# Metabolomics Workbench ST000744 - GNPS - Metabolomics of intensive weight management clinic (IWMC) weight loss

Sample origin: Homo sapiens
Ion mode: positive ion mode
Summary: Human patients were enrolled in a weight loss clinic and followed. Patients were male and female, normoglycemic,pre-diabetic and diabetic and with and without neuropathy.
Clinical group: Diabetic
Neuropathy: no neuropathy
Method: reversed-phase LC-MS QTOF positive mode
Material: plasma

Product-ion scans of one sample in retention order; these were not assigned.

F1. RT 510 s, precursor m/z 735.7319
strong (>30%): 735.7297
medium (5-30%): 88.1129 630.6122 648.6273
weak (<5%): 59.0620 184.0734 252.2593 264.2775 447.3281 630.6411 639.1812 675.5003 700.3932 700.4287 718.6683

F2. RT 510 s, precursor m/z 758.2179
strong (>30%): 758.2203
medium (5-30%): 184.0725 281.0508 341.0170 355.0674 415.0353 429.0880 503.1064
weak (<5%): 147.0647 207.0316 221.0828 266.9983 295.1041 326.9635 369.1226 474.9943 741.1989

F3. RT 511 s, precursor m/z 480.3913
strong (>30%): 88.1132 480.3934
medium (5-30%): 89.1146 90.1229 372.9742 462.2569 463.3720
weak (<5%): 88.0754 113.0630 167.9929 177.1066 445.3705

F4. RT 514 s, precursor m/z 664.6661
strong (>30%): 664.6665
medium (5-30%): 59.0629 495.2643 496.2673 552.3313 608.3925 646.6400
weak (<5%): 278.2839 279.2875 280.2901 383.1399 384.1461 439.2031 440.2062 551.3230 607.3885 628.6276 629.5374 647.5414 647.6652

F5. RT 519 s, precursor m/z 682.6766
strong (>30%): 665.4620 682.6786
medium (5-30%): 59.0613 369.3483 496.2728 497.2679 552.3182 553.3293 608.3926 609.4002
weak (<5%): 495.2586 552.3459 619.6140 665.5979

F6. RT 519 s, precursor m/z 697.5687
strong (>30%): 369.3526 370.3531
medium (5-30%): 59.0636 293.2109 294.2166 311.2223 312.2243 582.5380 620.6281 638.1589 680.5676
weak (<5%): 287.2722 580.5491 638.1313 680.5381

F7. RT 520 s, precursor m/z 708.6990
strong (>30%): 708.6932
medium (5-30%): 59.0639
weak (<5%): 88.1119 317.1206 368.3466 369.3562 385.3513 386.3429 429.2352 430.2523 549.4928 593.5468 607.3847 607.6297 618.6034 650.6208 650.6462 655.5550 663.4367 667.3451 673.5779 673.6751 690.6487 691.4891 691.5120 691.6155 691.6813 706.4501

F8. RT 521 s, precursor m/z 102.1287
strong (>30%): 60.0472 60.0833 102.1277
weak (<5%): 57.0730 58.0675 74.0992 84.0816

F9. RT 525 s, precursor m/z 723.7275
strong (>30%): 663.4533 706.4996 723.7211
medium (5-30%): 59.0624 88.1128 369.3500 370.3550 495.2703 551.3287 607.3869
weak (<5%): 608.5734 618.6282 664.4583

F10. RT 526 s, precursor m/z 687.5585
strong (>30%): 687.5500
medium (5-30%): 391.2812 392.2870
weak (<5%): 149.0220 150.0249 167.0327 279.1615 280.1636 409.3022 431.3227 599.5086 670.4696

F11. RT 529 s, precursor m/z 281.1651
strong (>30%): 149.0226 150.0259 151.0278
medium (5-30%): 206.0879 207.0906 281.1639
weak (<5%): 121.0295 122.0312 123.0336 205.0838

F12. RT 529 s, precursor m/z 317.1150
strong (>30%): 317.1151
medium (5-30%): 128.9538 256.9675 300.1801
weak (<5%): 59.0628 88.1097 196.9450 210.9842 299.1942 300.2510

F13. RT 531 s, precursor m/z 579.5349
strong (>30%): 301.1407
medium (5-30%): 579.5334

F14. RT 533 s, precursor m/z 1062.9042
strong (>30%): 672.6227 1062.8956
medium (5-30%): 413.2646

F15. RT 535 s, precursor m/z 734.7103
strong (>30%): 435.3422 437.3615 601.5202 734.7074
medium (5-30%): 59.0625 184.0718 463.3753 489.4010 519.4438 573.4880 633.6321 674.6309 717.5983
weak (<5%): 88.1135 439.3760 461.3760 491.4157 517.4345 547.4787 609.2511 616.1721 617.1830 676.6678 699.5922 699.6850 716.7053 717.6307 732.2836

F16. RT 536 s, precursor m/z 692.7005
strong (>30%): 413.2650 414.2675 692.6998
medium (5-30%): 59.0629 301.1401 302.1423
weak (<5%): 674.6316

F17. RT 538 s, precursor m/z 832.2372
strong (>30%): 832.2372
medium (5-30%): 281.0504 355.0687
weak (<5%): 147.0636 221.0844 266.9972 295.1012 326.9652 341.0173 400.9815 415.0385 429.0869 503.1057 577.1298 649.5138 773.5020 815.2038

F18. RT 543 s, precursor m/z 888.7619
strong (>30%): 853.7263 888.7536
medium (5-30%): 573.4865 575.5023 597.4871
weak (<5%): 835.7167

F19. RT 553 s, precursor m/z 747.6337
strong (>30%): 747.6442
medium (5-30%): 641.6259 681.6275 687.6277
weak (<5%): 59.0635 88.0766 88.1142 89.0713 90.0940 123.1203 184.0716 185.0741 301.1491 431.2773 469.3219 640.6068 640.6177 640.6412 665.6324 679.6323 686.6253 687.5225 687.5983 697.6815 703.6217 715.7175 729.6347 730.7712

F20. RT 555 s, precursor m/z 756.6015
strong (>30%): 756.6039
medium (5-30%): 337.2411 696.5833
weak (<5%): 184.0750 355.2547 397.2923

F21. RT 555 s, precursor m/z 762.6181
strong (>30%): 680.6193
medium (5-30%): 184.0737 463.3762 465.3889 491.4087 547.4763 573.4832 601.5178 702.6025
weak (<5%): 517.4235 545.4567

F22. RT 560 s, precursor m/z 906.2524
strong (>30%): 906.2551
medium (5-30%): 355.0695 429.0887
weak (<5%): 207.0325 221.0834 267.0011 281.0502 295.1045 341.0178 415.0388 503.1043 577.5189 578.5268 623.5010 631.4867 633.4999 651.1440 871.7325 889.2257

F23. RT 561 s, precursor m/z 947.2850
strong (>30%): 947.2820
weak (<5%): 59.0621 503.3719 669.5829 780.5594 805.5401 862.4990 862.5822 862.6112 880.4928 885.6237 887.0588 887.3477 887.5829 887.6265

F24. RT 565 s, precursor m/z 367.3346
strong (>30%): 88.1136 89.1163 367.3336
weak (<5%): 322.3082

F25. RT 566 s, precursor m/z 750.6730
strong (>30%): 88.1135 549.4874
medium (5-30%): 451.3784 453.3985 477.3929 479.4061 507.4417 577.5121 715.6105 715.6592 732.7207 748.1663
weak (<5%): 505.4304 563.5012 733.6522

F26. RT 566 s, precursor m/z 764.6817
strong (>30%): 579.5345 764.6754
medium (5-30%): 102.1292 493.4300 547.4532 547.4788 575.5079 577.5044 663.4603
weak (<5%): 184.0760 413.2675 464.3763 465.3881 467.3957 491.4214 492.4137 493.4050 519.4235 519.4598 521.4509 550.4901 576.5057 617.1682 623.4839 663.4357 715.6983 746.7048 747.6477

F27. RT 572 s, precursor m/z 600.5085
strong (>30%): 600.5035
medium (5-30%): 295.2321 327.2505 383.3117 583.4707 583.5069
weak (<5%): 81.0711 95.0903 133.0840 177.1142 185.1123 277.2126 291.2357 309.2374 355.2786 383.3355 411.3387 415.2600 439.3582 439.3719 439.3908 583.4396

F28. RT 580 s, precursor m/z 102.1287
strong (>30%): 60.0470 102.1276
medium (5-30%): 58.0681 60.0836
weak (<5%): 74.0981

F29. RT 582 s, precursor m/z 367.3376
strong (>30%): 88.1138 89.1170
medium (5-30%): 367.3336
weak (<5%): 322.3121

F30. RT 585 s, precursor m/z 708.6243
strong (>30%): 369.3524 708.6226
medium (5-30%): 673.5983 690.7416 691.5876 691.7003
weak (<5%): 81.0731 88.1118 149.1319 189.1661 259.2411 387.3672 641.6463 655.6925 667.2231 672.6811 673.5786 673.6450 673.6703 673.7000 690.6916 691.6768

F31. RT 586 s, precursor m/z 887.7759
strong (>30%): 575.5024 576.5045 577.5152 578.5197 870.7226
medium (5-30%): 604.5330 614.4860 852.7133
weak (<5%): 588.4718 602.5246 613.4731

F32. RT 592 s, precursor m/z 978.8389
strong (>30%): 978.8423
medium (5-30%): 102.1296 943.7971 943.8297
weak (<5%): 60.0845 88.1142 100.1099 184.0655 599.5125 673.5134 824.6653 893.6682 920.7368 925.7815 925.8054 943.7704 961.8134 961.8257 961.8506

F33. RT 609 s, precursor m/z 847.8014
strong (>30%): 547.4700 548.4728 549.4843 550.4869 573.4848 574.4876 575.4990 576.5023 601.5174 602.5197 830.7272
medium (5-30%): 263.2369 551.4991 552.5063 577.5164 578.5195 604.5350 812.7170 845.0533
weak (<5%): 237.2217 264.2402 313.2735 314.2776

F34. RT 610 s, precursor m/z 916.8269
strong (>30%): 605.5480 916.8193
medium (5-30%): 88.1138 603.5342 899.7646
weak (<5%): 59.0637 264.2707 601.5202 612.6019 615.5009 617.5121 913.8932

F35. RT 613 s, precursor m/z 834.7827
strong (>30%): 535.4695 537.4847 549.4846 561.4846 563.5002 575.5006
medium (5-30%): 547.4686 577.5141 589.5151 817.7226

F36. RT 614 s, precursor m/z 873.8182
strong (>30%): 573.4843 574.4870 575.4982 576.5015 577.5150 578.5173 599.4986 600.5023 602.5172 856.7403
medium (5-30%): 261.2208 262.2240 263.2364 313.2729 339.2885 601.5154 604.5339 838.7321 870.9795
weak (<5%): 243.2105 264.2396 314.2768 337.2722 340.2918 550.4880 603.5321

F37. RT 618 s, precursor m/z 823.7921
strong (>30%): 523.4695 524.4725 549.4842 550.4874 552.5034 577.5157 578.5190
medium (5-30%): 551.4995 806.7264

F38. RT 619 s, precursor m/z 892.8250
strong (>30%): 892.8190
medium (5-30%): 88.1133 577.5144
weak (<5%): 59.0627 549.4748 550.4897 551.5026 575.4929 575.5171 576.5123 578.5109 579.5380 591.4912 593.5056 605.5482 827.6517 832.7568 857.6791 857.7359 889.9335

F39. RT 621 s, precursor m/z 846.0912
strong (>30%): 547.4602 549.4836 573.4833 575.5043 601.5114
medium (5-30%): 184.0703 239.2388 547.4835 573.5088 575.4777 575.5267 758.5508 785.6795 828.7192 829.7089

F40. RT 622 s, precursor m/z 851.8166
strong (>30%): 551.4919 552.4999 553.5072 554.5103 576.5052 577.5092 578.5117
medium (5-30%): 550.4900 575.4998 579.5222 580.5267 605.5406 834.7497
weak (<5%): 549.4821 606.5441

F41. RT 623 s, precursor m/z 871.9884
strong (>30%): 573.4855 575.5041 599.5029
medium (5-30%): 261.2141 263.2458 264.2625 572.4933 573.5044 574.4689 574.4854 575.4794 576.4982 578.5186 587.6062 588.5782 589.5957 597.4845 598.4847 598.5030 599.5212 600.4908 600.5184 601.5078 601.5345 784.5718 854.7197 854.7833 855.7366

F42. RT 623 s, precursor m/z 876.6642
strong (>30%): 575.4991 576.5024 577.5065 578.5172 579.5206 601.5154 602.5181 603.5210 859.7602
medium (5-30%): 263.2361 264.2393 604.5352 605.5363 841.7518 873.9911
weak (<5%): 265.2496 313.2720 314.2760

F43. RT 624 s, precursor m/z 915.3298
strong (>30%): 610.8696 611.8761 612.8825 915.3276
medium (5-30%): 609.8645 613.8883
weak (<5%): 614.8918

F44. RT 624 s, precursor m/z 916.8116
strong (>30%): 611.8759 612.8816 613.8881 916.8115
medium (5-30%): 614.8893
weak (<5%): 59.0635

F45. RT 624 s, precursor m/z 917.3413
strong (>30%): 612.8810 613.8878 917.3389
medium (5-30%): 611.8765 614.8920

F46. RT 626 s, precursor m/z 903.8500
strong (>30%): 601.5107 602.5169 603.5233 604.5283 605.5379 606.5415 886.7800
medium (5-30%): 577.5098 578.5150 579.5215 580.5248 600.5026 628.5358 629.5378 630.5416 868.7665
weak (<5%): 607.5528 608.5569 900.9196

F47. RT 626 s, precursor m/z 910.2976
strong (>30%): 910.2986
medium (5-30%): 605.8356 606.8450 607.8518 608.8487 609.8572 610.8611 611.8745
weak (<5%): 578.5060 602.5165 603.5174 603.5531 604.5290 604.8383 605.5367 612.8724 612.9125 613.8672 613.9013 627.5140 627.5612 627.6140 628.5410 629.5450 630.5707 632.5484 886.7794 903.7167

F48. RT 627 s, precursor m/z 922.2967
strong (>30%): 922.2972
weak (<5%): 577.5107 614.8973 615.8959 616.8973 617.8972 623.5022 633.8664

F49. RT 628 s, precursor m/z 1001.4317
strong (>30%): 88.1148 102.1309 119.0281 653.5287 656.5587 905.7263 905.7513 919.7521 919.7802 920.5940 966.7047 984.8332
medium (5-30%): 118.0854 341.2981 602.5425 603.5494 615.5154 628.5450 655.5467 655.5810 853.7311 876.7997 879.7570 895.8469 933.7560 943.7727 984.7719 984.8848

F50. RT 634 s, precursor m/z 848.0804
strong (>30%): 549.4932 551.5111 573.4852 574.4974 575.4964 575.5208 577.5246
medium (5-30%): 263.2344 548.4549 548.4788 550.4838 550.5071 551.4944 576.5057 576.5210 578.5324 601.4911 602.4954 603.5178 830.8521
weak (<5%): 69.0718 550.4581 576.4854 577.4907

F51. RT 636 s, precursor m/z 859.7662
strong (>30%): 577.5137 859.7689
medium (5-30%): 579.5311 603.5314
weak (<5%): 575.5056 605.5477
